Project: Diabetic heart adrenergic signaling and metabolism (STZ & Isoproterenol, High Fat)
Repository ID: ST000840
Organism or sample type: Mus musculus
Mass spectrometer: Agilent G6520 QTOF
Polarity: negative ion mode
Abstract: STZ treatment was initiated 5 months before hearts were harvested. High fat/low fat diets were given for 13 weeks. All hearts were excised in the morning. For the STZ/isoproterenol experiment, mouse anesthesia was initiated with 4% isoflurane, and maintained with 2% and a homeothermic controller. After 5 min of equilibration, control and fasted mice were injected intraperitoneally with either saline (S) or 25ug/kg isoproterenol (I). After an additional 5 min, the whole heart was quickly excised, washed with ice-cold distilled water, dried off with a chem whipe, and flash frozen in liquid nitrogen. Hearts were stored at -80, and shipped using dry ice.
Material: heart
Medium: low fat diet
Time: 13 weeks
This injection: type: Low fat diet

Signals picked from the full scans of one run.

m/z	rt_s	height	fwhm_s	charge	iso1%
762.492	203	9.1e2	20	-	-
937.973	203	8.5e2	79	-	-
151.051	204	1.4e3	41	-	-
777.511	204	1.4e3	6	-	-
789.500	204	1.1e3	10	-	-
368.098	204	8.1e2	10	-	-
863.530	205	2.6e3	29	-	-
729.443	205	1.9e3	13	1	50
399.235	205	1.4e3	9	-	-
165.066	205	1.2e3	32	-	-
116.959	205	8.8e2	9	-	-
222.086	206	1.5e3	39	-	-
844.505	206	1.3e3	6	-	-
275.154	207	2.5e3	12	-	-
110.028	207	2.1e3	40	-	-
323.149	207	1.4e3	9	-	-
914.526	207	1.4e3	19	-	-
642.530	207	1.3e3	47	-	-
281.016	207	1.1e3	6	-	-
556.283	207	1.1e3	6	-	-
112.043	207	8.4e2	37	-	-
646.582	208	8.2e2	58	1	57
835.496	208	8.0e2	14	-	-
620.573	209	1.4e3	52	1	55
803.538	209	9.9e2	39	-	-
258.061	211	1.3e3	33	-	-
278.042	211	1.3e3	42	-	-
120.033	211	1.0e3	5	-	-
544.293	211	9.9e2	32	-	-
474.341	211	8.6e2	13	-	-
407.140	212	1.1e3	39	-	-
359.105	212	8.7e2	10	-	-
843.488	213	3.8e3	27	1	59
788.497	213	1.7e3	20	-	-
310.138	213	1.5e3	6	-	-
315.123	213	1.1e3	10	-	-
283.120	214	1.1e3	10	-	-
92.921	214	8.9e2	38	-	-
209.072	215	2.6e3	13	-	-
211.068	215	1.8e3	25	-	-
